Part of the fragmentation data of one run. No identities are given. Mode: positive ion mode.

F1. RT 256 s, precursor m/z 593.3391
120.085 [100]
133.091 [82]
235.126 [81]
249.130 [67]
277.129 [46]
89.064 [45]
177.119 [38]
86.100 [32]
110.076 [27]
207.131 [26]
398.198 [19]
102.070 [17]
399.273 [17]
136.080 [17]
301.142 [14]
132.106 [13]
348.215 [13]
273.142 [12]
87.047 [12]
245.192 [11]
155.087 [11]
155.102 [11]

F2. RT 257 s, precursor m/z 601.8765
133.091 [100]
89.064 [65]
177.119 [44]
136.081 [34]
144.082 [28]
221.147 [16]
124.085 [15]
166.096 [12]
102.071 [10]
134.094 [10]
188.110 [10]
110.075 [7]
199.130 [7]
137.084 [6]
155.102 [6]
175.102 [6]
265.173 [5]
146.098 [5]
523.289 [5]
120.084 [4]
87.048 [4]
129.106 [4]

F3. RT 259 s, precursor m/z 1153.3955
279.144 [100]
280.147 [16]
1080.115 [14]
1079.615 [12]
835.464 [10]
544.295 [10]
1080.614 [10]
982.558 [8]
983.055 [8]
662.385 [7]
818.118 [6]
885.499 [6]
983.560 [6]
641.349 [6]
875.491 [6]
70.068 [6]
662.883 [5]
934.029 [5]
836.462 [5]
195.119 [5]
886.005 [5]
875.992 [5]

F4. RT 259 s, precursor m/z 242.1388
168.063 [100]
151.036 [16]
170.061 [14]
115.059 [11]
116.065 [6]
132.086 [6]
117.068 [6]
133.094 [5]
141.035 [4]

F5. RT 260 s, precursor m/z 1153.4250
279.151 [100]
1080.142 [16]
280.153 [14]
1079.638 [12]
544.306 [10]
1080.644 [9]
835.483 [9]
982.583 [8]
983.082 [8]
934.554 [7]
818.142 [6]
836.479 [6]
738.425 [6]
837.497 [6]
934.048 [6]
983.589 [5]
126.063 [5]
850.498 [5]
641.367 [5]
662.908 [5]
662.400 [5]
714.421 [5]

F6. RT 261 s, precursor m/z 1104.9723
473.267 [100]
376.210 [84]
861.500 [65]
570.326 [63]
667.383 [53]
862.502 [33]
217.151 [29]
279.150 [24]
571.331 [20]
377.214 [20]
474.270 [19]
817.811 [19]
1104.973 [18]
818.143 [18]
668.386 [18]
714.420 [16]
129.111 [16]
875.511 [14]
850.499 [14]
876.008 [13]
850.827 [13]
818.476 [12]

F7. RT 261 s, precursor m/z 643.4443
133.094 [100]
89.066 [60]
177.122 [56]
144.086 [26]
221.151 [17]
124.089 [12]
155.108 [12]
102.074 [9]
110.078 [8]
134.098 [7]
178.128 [7]
146.102 [6]
136.084 [6]
120.088 [6]
166.101 [5]
131.078 [5]
188.114 [5]
309.216 [5]
210.129 [4]
283.196 [4]
415.276 [4]
353.237 [4]

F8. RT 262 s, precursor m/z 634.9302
136.084 [100]
133.094 [56]
89.066 [40]
177.122 [24]
110.078 [20]
144.086 [20]
633.380 [18]
120.089 [15]
133.069 [13]
84.049 [12]
129.111 [11]
414.200 [11]
137.085 [10]
175.109 [9]
285.157 [8]
102.064 [7]
88.045 [7]
442.899 [7]
231.083 [7]
166.071 [7]
249.114 [7]
87.050 [7]

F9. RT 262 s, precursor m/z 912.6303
684.469 [100]
585.396 [77]
567.386 [61]
129.110 [47]
685.470 [42]
217.151 [35]
454.293 [35]
472.304 [33]
666.454 [27]
172.126 [26]
229.171 [22]
86.103 [21]
586.397 [18]
70.070 [16]
401.265 [16]
557.397 [16]
549.372 [16]
284.179 [15]
284.213 [15]
212.116 [14]
120.087 [14]
136.084 [14]

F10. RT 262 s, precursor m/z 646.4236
133.094 [100]
89.066 [72]
177.124 [30]
124.089 [25]
144.085 [23]
80.060 [18]
134.098 [13]
644.041 [13]
188.115 [12]
136.086 [12]
166.099 [10]
155.107 [10]
103.045 [9]
232.142 [9]
135.102 [7]
309.215 [7]
175.107 [7]
120.089 [7]
129.109 [6]
221.155 [6]
412.870 [6]
135.008 [6]

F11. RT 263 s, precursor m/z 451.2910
133.090 [100]
89.064 [89]
177.119 [61]
144.082 [38]
102.072 [27]
124.085 [20]
87.047 [17]
134.093 [16]
166.096 [16]
110.077 [15]
136.079 [15]
80.059 [13]
73.031 [11]
277.106 [11]
437.253 [11]
188.111 [11]
243.130 [10]
131.077 [10]
449.268 [9]

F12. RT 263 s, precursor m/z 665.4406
133.091 [100]
89.063 [43]
177.118 [38]
144.083 [25]
155.105 [15]
166.096 [13]
129.108 [13]
221.146 [11]
146.100 [10]
102.071 [9]
134.094 [7]
124.084 [6]
175.102 [6]
86.100 [5]
159.099 [5]
87.048 [5]
188.111 [5]
136.078 [4]
210.126 [4]
199.131 [4]
131.077 [4]
265.175 [4]

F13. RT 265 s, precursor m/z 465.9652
89.063 [100]
133.090 [84]
177.118 [61]
144.081 [32]
124.085 [18]
166.097 [18]
102.072 [17]
87.047 [15]
221.145 [10]
80.057 [10]
419.242 [10]
110.074 [10]
131.075 [9]
73.032 [9]
188.108 [9]
349.194 [7]
265.173 [6]

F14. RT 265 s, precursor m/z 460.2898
133.090 [100]
89.063 [85]
177.118 [57]
102.072 [26]
80.058 [24]
221.144 [15]
124.085 [14]
437.249 [12]
190.127 [11]
144.082 [11]
73.031 [10]
178.121 [9]
166.095 [9]
174.082 [8]
134.093 [7]
131.073 [6]
233.081 [6]
87.047 [6]
199.131 [6]
163.032 [6]
135.108 [6]
152.062 [6]

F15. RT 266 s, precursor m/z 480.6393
133.090 [100]
89.063 [67]
177.118 [54]
144.081 [37]
221.145 [19]
124.086 [15]
87.047 [12]
80.057 [11]
166.096 [10]
102.071 [10]
73.031 [9]
134.094 [7]
146.098 [6]
188.110 [6]
111.075 [6]
175.101 [6]
131.074 [5]
463.269 [5]

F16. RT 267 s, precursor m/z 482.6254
133.091 [100]
89.063 [73]
177.117 [61]
124.085 [34]
102.071 [23]
80.058 [19]
144.081 [18]
87.047 [15]
73.032 [15]
305.167 [12]
131.073 [10]
134.093 [9]
146.099 [7]
174.077 [7]
437.250 [7]
221.146 [6]
155.104 [6]
166.096 [6]
331.184 [6]
479.255 [6]
303.122 [6]
188.106 [5]

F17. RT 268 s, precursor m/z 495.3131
133.090 [100]
89.062 [65]
177.117 [57]
144.081 [28]
124.084 [22]
102.071 [19]
166.095 [15]
221.142 [11]
481.275 [10]
87.047 [9]
146.098 [8]
188.107 [8]
80.057 [7]
134.096 [7]
437.250 [6]
349.188 [5]
393.218 [5]
265.172 [5]
73.031 [5]
479.258 [4]
196.091 [4]
131.074 [4]

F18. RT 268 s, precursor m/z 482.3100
133.090 [100]
89.062 [68]
102.070 [31]
177.118 [29]
124.083 [18]
80.057 [16]
73.031 [14]
134.092 [11]
178.121 [11]
146.099 [8]
136.081 [8]
287.152 [8]
87.047 [7]
331.177 [6]
110.075 [6]
437.245 [6]
144.085 [6]
175.097 [6]
166.093 [6]
347.183 [5]

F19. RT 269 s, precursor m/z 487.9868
133.089 [100]
89.063 [91]
177.115 [52]
102.070 [35]
87.047 [17]
144.079 [17]
124.083 [15]
103.042 [11]
80.057 [11]
131.074 [10]
221.144 [10]
73.031 [9]
120.087 [9]
233.071 [7]
134.091 [7]
175.101 [7]
136.079 [7]
146.100 [6]
437.244 [6]
166.095 [6]
463.263 [6]
222.149 [6]

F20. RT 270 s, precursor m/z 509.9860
133.089 [100]
89.062 [80]
177.116 [46]
144.080 [25]
166.093 [16]
102.070 [15]
124.084 [14]
221.142 [12]
87.047 [11]
481.272 [9]
188.107 [8]
155.102 [8]
437.244 [8]
73.030 [7]
134.092 [7]
210.119 [6]
131.072 [6]
80.057 [6]
146.096 [6]
349.188 [5]

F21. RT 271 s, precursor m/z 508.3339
133.088 [100]
89.062 [74]
177.115 [50]
124.083 [36]
102.070 [36]
233.170 [21]
144.079 [17]
73.030 [16]
87.047 [15]
80.056 [15]
155.102 [13]
221.141 [12]
146.097 [11]
120.083 [11]
166.093 [9]
261.164 [8]
86.099 [8]
349.187 [6]
178.118 [6]
90.065 [5]
117.093 [5]
134.091 [5]

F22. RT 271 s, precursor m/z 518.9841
133.088 [100]
89.062 [71]
177.115 [50]
102.070 [24]
124.084 [17]
144.079 [15]
221.141 [12]
155.101 [11]
80.057 [11]
87.047 [10]
166.092 [9]
73.030 [8]
134.091 [7]
188.105 [6]
178.118 [6]
146.096 [6]
479.251 [4]
331.184 [4]
113.062 [3]
174.077 [3]
437.241 [3]
199.129 [3]

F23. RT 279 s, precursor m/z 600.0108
133.085 [100]
89.060 [62]
177.111 [56]
144.076 [40]
166.089 [31]
221.137 [22]
188.102 [18]
124.080 [17]
102.067 [15]
210.115 [10]
146.093 [9]
155.097 [8]
134.089 [8]
178.114 [7]
80.055 [6]
131.069 [6]
569.310 [5]
199.092 [5]
87.045 [5]
525.282 [5]

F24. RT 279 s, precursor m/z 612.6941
133.084 [100]
89.059 [66]
177.109 [62]
144.075 [37]
166.088 [27]
124.079 [17]
221.136 [16]
102.067 [15]
188.101 [14]
134.087 [9]
146.092 [9]
155.097 [8]
131.068 [8]
87.043 [8]
210.115 [8]
80.054 [8]
232.127 [7]
178.114 [6]
265.159 [5]
175.093 [5]

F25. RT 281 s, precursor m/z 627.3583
133.082 [100]
89.057 [64]
177.107 [58]
144.072 [31]
166.084 [23]
124.077 [18]
221.131 [16]
102.065 [16]
188.097 [16]
146.089 [12]
155.094 [10]
87.041 [10]
210.109 [7]
134.085 [7]
178.110 [7]
80.053 [7]
73.027 [7]
131.065 [5]
309.180 [5]
265.156 [5]
175.092 [5]
199.119 [5]

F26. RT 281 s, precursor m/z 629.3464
133.081 [100]
89.058 [59]
177.107 [57]
144.073 [26]
166.085 [22]
102.065 [21]
124.076 [21]
221.131 [16]
188.097 [11]
87.042 [10]
146.089 [9]
155.095 [8]
134.085 [7]
80.052 [7]
437.219 [6]
168.103 [5]
131.067 [5]
178.109 [5]
265.156 [5]
73.026 [5]
349.173 [4]
117.088 [4]

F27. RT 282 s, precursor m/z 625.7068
133.082 [100]
89.057 [79]
623.009 [56]
622.005 [52]
177.106 [48]
102.065 [25]
124.077 [20]
146.090 [20]
80.052 [15]
221.131 [14]
87.042 [13]
155.093 [13]
73.027 [12]
144.072 [10]
539.985 [9]
624.011 [9]
166.084 [9]
477.971 [7]
540.988 [7]
131.066 [6]
175.092 [6]
134.084 [6]

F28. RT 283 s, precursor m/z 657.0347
133.080 [100]
177.104 [69]
89.056 [68]
144.071 [35]
166.083 [28]
124.075 [20]
102.063 [18]
221.129 [18]
188.095 [15]
155.092 [13]
210.107 [11]
87.040 [10]
146.087 [7]
265.153 [7]
232.119 [7]
131.064 [7]
80.052 [6]
134.084 [6]
613.310 [5]
168.099 [5]
178.108 [4]
175.088 [4]

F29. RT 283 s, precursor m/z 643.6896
133.080 [100]
89.056 [71]
177.104 [57]
144.071 [30]
102.063 [28]
124.075 [26]
166.082 [24]
221.128 [20]
80.051 [16]
155.092 [11]
188.094 [11]
87.041 [11]
146.087 [10]
73.026 [9]
134.084 [8]
131.065 [7]
117.086 [6]
481.241 [6]
168.099 [6]
265.152 [5]
178.109 [5]
175.088 [5]

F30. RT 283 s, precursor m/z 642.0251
133.080 [100]
89.056 [58]
177.105 [50]
124.076 [26]
102.064 [24]
166.083 [21]
221.128 [17]
144.070 [17]
87.041 [11]
188.095 [10]
134.085 [9]
146.087 [9]
155.092 [8]
80.052 [8]
73.026 [8]
131.065 [6]
210.107 [6]
111.068 [5]
175.089 [5]
178.105 [4]
375.184 [4]
168.098 [4]

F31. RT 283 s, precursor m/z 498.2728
133.080 [100]
89.056 [65]
177.104 [56]
144.071 [25]
102.063 [23]
73.026 [17]
124.075 [17]
221.129 [16]
166.082 [15]
80.051 [13]
481.239 [13]
146.087 [12]
134.084 [9]
87.040 [9]
437.215 [9]
375.179 [7]
393.192 [7]
168.101 [6]
188.094 [6]
155.091 [6]
131.061 [5]
178.109 [5]

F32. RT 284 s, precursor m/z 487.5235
89.056 [100]
133.080 [88]
73.026 [37]
102.063 [36]
124.075 [34]
80.051 [27]
177.105 [22]
144.071 [13]
349.165 [13]
87.042 [11]
437.214 [10]
221.128 [9]
134.083 [8]
287.135 [8]
481.242 [7]
393.186 [6]
168.099 [5]
113.053 [5]
146.085 [5]
485.255 [5]
394.187 [4]
485.765 [4]

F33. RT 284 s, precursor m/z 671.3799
133.081 [100]
89.057 [68]
177.106 [64]
144.071 [28]
102.064 [26]
166.083 [23]
124.076 [22]
221.130 [16]
146.089 [12]
87.042 [12]
210.109 [11]
188.095 [10]
155.095 [8]
134.084 [8]
131.066 [7]
80.053 [7]
117.086 [6]
199.118 [6]
73.027 [6]
178.109 [5]
232.121 [5]
175.089 [4]

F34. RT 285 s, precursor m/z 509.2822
133.081 [100]
89.057 [73]
177.105 [52]
144.072 [35]
102.064 [31]
124.076 [24]
166.083 [18]
221.130 [15]
73.027 [14]
188.095 [12]
481.244 [12]
87.042 [11]
146.089 [10]
437.220 [10]
393.195 [10]
80.053 [8]
210.109 [7]
168.101 [6]
134.085 [6]
131.066 [6]
349.165 [5]
178.108 [5]

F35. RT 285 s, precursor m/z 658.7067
133.081 [100]
89.057 [75]
177.106 [49]
102.065 [26]
87.041 [22]
144.071 [20]
166.083 [19]
124.076 [16]
221.131 [15]
80.052 [14]
134.083 [14]
155.093 [13]
168.103 [12]
131.063 [11]
136.069 [11]
146.089 [8]
73.026 [8]
188.097 [7]
349.171 [6]
523.252 [6]
210.108 [5]
129.097 [5]

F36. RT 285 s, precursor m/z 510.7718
133.081 [100]
89.057 [60]
177.106 [50]
144.072 [23]
124.076 [22]
166.084 [16]
102.064 [16]
146.089 [13]
80.052 [13]
73.026 [12]
481.241 [9]
131.065 [9]
134.085 [7]
87.042 [7]
437.216 [7]
349.167 [7]
155.093 [7]
188.096 [7]
221.128 [6]
178.109 [6]
419.211 [6]
174.065 [5]

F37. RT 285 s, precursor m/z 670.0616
133.081 [100]
89.057 [56]
177.105 [52]
124.076 [31]
102.064 [21]
221.130 [14]
166.084 [12]
144.072 [11]
87.041 [11]
80.053 [10]
146.089 [7]
131.065 [7]
134.084 [6]
73.027 [6]
155.092 [5]
188.096 [5]
117.087 [5]
90.062 [5]
178.108 [4]
168.100 [4]
175.087 [3]
437.220 [3]

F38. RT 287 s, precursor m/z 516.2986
89.058 [100]
133.083 [86]
177.107 [57]
102.066 [48]
124.077 [30]
80.054 [19]
73.027 [17]
166.084 [16]
146.090 [15]
134.088 [14]
437.226 [12]
155.093 [11]
221.131 [11]
349.171 [7]
144.077 [7]
87.042 [6]
131.067 [6]
481.250 [6]
130.997 [6]
331.164 [6]
278.950 [6]
117.091 [5]

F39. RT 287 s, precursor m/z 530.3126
133.083 [100]
89.058 [71]
177.108 [46]
102.066 [25]
124.077 [24]
144.074 [23]
166.086 [21]
221.133 [16]
73.027 [16]
146.090 [13]
80.053 [11]
87.043 [9]
131.066 [9]
188.099 [9]
481.246 [9]
393.200 [8]
525.273 [7]
134.086 [7]
155.093 [7]
437.221 [6]
178.111 [6]
168.103 [5]

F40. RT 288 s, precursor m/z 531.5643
133.083 [100]
89.058 [44]
102.065 [41]
124.078 [40]
177.109 [24]
73.027 [23]
144.074 [20]
146.091 [13]
221.137 [13]
131.068 [11]
481.249 [9]
87.045 [8]
437.228 [7]
168.101 [6]
134.085 [6]
529.302 [6]
166.084 [6]
120.079 [5]
305.156 [5]
349.170 [4]
117.089 [4]
324.878 [4]

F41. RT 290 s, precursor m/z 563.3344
133.084 [100]
89.059 [72]
177.108 [50]
124.079 [33]
102.066 [28]
144.073 [20]
221.135 [20]
146.090 [17]
87.043 [16]
166.086 [16]
134.088 [12]
73.028 [12]
80.054 [12]
131.068 [10]
155.097 [9]
437.222 [9]
188.101 [8]
90.063 [7]
375.188 [5]
210.112 [5]
115.073 [5]
525.276 [5]

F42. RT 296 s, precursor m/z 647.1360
133.085 [100]
89.060 [74]
177.110 [54]
124.079 [26]
102.066 [25]
87.042 [12]
221.134 [12]
80.054 [11]
188.100 [9]
144.075 [8]
117.089 [8]
166.087 [8]
178.113 [8]
254.139 [7]
146.091 [7]
199.122 [7]
349.176 [7]
265.162 [6]
644.352 [6]
131.067 [6]
168.106 [6]
155.097 [6]

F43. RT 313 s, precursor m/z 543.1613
133.082 [100]
89.058 [76]
102.066 [39]
124.077 [38]
177.105 [36]
73.027 [28]
146.088 [20]
80.053 [18]
87.042 [17]
166.084 [16]
144.073 [13]
221.132 [11]
155.093 [8]
525.275 [8]
117.087 [7]
134.086 [6]
437.219 [5]
90.061 [5]
168.102 [5]
375.188 [5]
393.195 [5]
196.079 [5]

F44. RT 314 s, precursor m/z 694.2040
133.081 [100]
177.105 [72]
89.057 [54]
166.083 [40]
144.071 [39]
188.096 [27]
124.076 [26]
146.088 [21]
102.064 [19]
221.130 [18]
210.109 [16]
87.041 [13]
232.120 [12]
254.131 [10]
131.065 [9]
168.099 [9]
437.215 [8]
393.193 [8]
657.338 [8]
155.093 [7]
569.292 [7]
73.026 [7]

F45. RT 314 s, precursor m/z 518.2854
133.082 [100]
89.056 [100]
124.076 [74]
177.105 [46]
144.072 [42]
102.063 [41]
73.027 [32]
166.085 [24]
87.043 [22]
146.088 [21]
233.061 [15]
80.051 [15]
174.063 [14]
161.058 [14]
168.099 [13]
196.080 [13]
207.044 [13]
210.108 [13]
178.108 [12]
481.241 [12]
221.129 [12]
243.108 [12]

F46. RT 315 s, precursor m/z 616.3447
133.081 [100]
177.106 [77]
144.071 [54]
89.057 [51]
166.084 [47]
188.095 [35]
210.108 [25]
124.076 [24]
146.088 [23]
221.129 [21]
232.120 [20]
102.064 [20]
613.314 [18]
254.132 [15]
569.289 [12]
481.242 [11]
525.265 [10]
437.217 [10]
73.026 [10]
190.113 [9]
87.041 [9]
375.187 [9]

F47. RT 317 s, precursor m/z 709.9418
133.089 [100]
89.062 [86]
102.071 [46]
177.116 [45]
124.084 [36]
144.081 [20]
73.031 [20]
146.099 [18]
80.057 [17]
155.102 [16]
166.095 [15]
87.047 [15]
188.108 [12]
221.146 [9]
168.111 [8]
134.093 [7]
190.124 [7]
210.121 [7]
117.095 [6]
113.059 [6]
193.115 [5]
159.106 [5]

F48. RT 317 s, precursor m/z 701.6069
133.089 [100]
89.063 [51]
177.116 [47]
124.084 [44]
102.072 [30]
87.047 [27]
144.080 [22]
166.094 [20]
73.031 [17]
190.124 [15]
221.142 [15]
644.021 [14]
168.112 [12]
146.097 [10]
80.059 [10]
136.079 [10]
184.079 [9]
155.102 [9]
265.162 [9]
563.513 [9]
117.094 [9]
311.266 [9]

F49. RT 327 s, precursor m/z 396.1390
396.137 [100]
256.017 [61]
378.126 [41]
258.015 [38]
380.122 [23]
379.135 [10]
257.018 [7]
270.013 [4]
268.018 [4]
381.128 [4]
286.007 [4]
284.024 [4]
260.016 [3]
110.036 [3]
294.034 [3]
135.002 [3]
354.114 [3]

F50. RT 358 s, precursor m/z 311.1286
268.266 [100]
142.940 [66]
311.128 [26]
269.269 [14]
144.936 [5]
71.086 [5]
95.085 [3]
84.082 [3]

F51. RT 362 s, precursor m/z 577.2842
311.128 [100]
142.940 [25]
312.133 [14]
329.137 [5]
313.126 [5]
160.947 [1]

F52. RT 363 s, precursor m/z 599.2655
311.128 [100]
142.940 [17]
312.130 [17]
313.126 [11]
599.266 [6]
329.138 [4]
314.129 [1]
330.137 [1]
164.921 [1]

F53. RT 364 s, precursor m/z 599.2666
311.129 [100]
312.131 [16]
142.940 [14]
313.126 [9]
599.266 [5]
329.138 [4]
144.936 [2]

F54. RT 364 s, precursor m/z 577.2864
311.128 [100]
142.940 [23]
312.132 [18]
256.019 [6]
313.125 [3]
329.138 [3]
258.014 [2]
574.235 [2]
289.147 [2]
485.111 [2]

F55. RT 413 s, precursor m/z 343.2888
341.266 [100]
184.075 [38]
264.271 [30]
323.256 [26]
282.282 [16]
125.001 [10]
324.256 [7]
140.041 [5]
265.273 [3]
86.098 [3]
283.284 [3]
325.253 [2]
166.065 [2]
297.240 [2]
256.266 [2]
296.300 [2]

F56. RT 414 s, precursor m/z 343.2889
341.265 [100]
184.075 [72]
264.272 [47]
282.282 [15]
323.255 [15]
125.001 [14]
324.260 [6]
256.267 [4]
265.273 [3]
324.322 [3]
103.034 [2]
81.071 [2]

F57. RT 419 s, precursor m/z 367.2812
367.281 [100]
349.271 [25]
162.948 [10]
180.959 [9]
264.270 [8]
139.034 [6]
198.973 [4]
153.049 [3]
216.982 [3]

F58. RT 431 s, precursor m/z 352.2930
184.075 [100]
264.271 [67]
125.001 [17]
265.274 [17]
86.098 [9]
185.078 [6]
309.240 [4]
82.066 [4]
256.267 [3]
166.066 [3]
135.119 [2]
266.276 [1]
104.109 [1]
95.089 [1]

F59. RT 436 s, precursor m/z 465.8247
133.088 [100]
89.060 [70]
140.070 [67]
371.265 [53]
177.115 [44]
333.194 [43]
380.276 [41]
294.321 [37]
184.076 [34]
463.307 [33]
362.267 [31]
289.165 [26]
264.274 [24]
371.768 [23]
258.042 [22]
102.071 [22]
144.078 [20]
141.071 [19]
377.209 [18]
380.771 [16]
389.276 [15]
331.176 [14]

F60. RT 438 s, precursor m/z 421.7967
419.256 [100]
184.074 [65]
339.290 [50]
169.027 [38]
124.999 [31]
155.013 [28]
371.269 [23]
325.273 [20]
104.111 [17]
162.951 [17]
420.249 [17]

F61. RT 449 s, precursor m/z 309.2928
309.292 [100]
266.293 [4]

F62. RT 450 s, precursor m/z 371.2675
369.297 [100]
351.285 [27]
162.949 [18]
180.959 [15]
264.273 [15]
136.933 [12]
198.969 [9]
352.295 [7]
154.944 [7]
144.935 [6]
310.314 [6]
362.261 [5]
265.276 [5]
362.766 [5]
216.983 [4]
118.920 [4]
323.258 [4]
325.262 [3]
258.047 [3]
222.024 [3]
353.277 [3]
142.942 [3]

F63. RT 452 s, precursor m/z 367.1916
142.940 [100]
367.193 [68]
351.285 [25]
136.933 [10]
144.938 [7]
310.317 [7]
162.947 [6]
365.361 [6]
154.944 [5]
349.264 [5]
351.253 [5]
324.332 [5]

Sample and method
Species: Homo sapiens
Instrument: maXis
Study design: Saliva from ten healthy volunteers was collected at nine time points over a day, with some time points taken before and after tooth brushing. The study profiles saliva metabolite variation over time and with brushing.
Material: saliva
Treatment: before tooth brushing
Extract: methanol
Time: time point 1
Study: SEED - Saliva Metabolomics
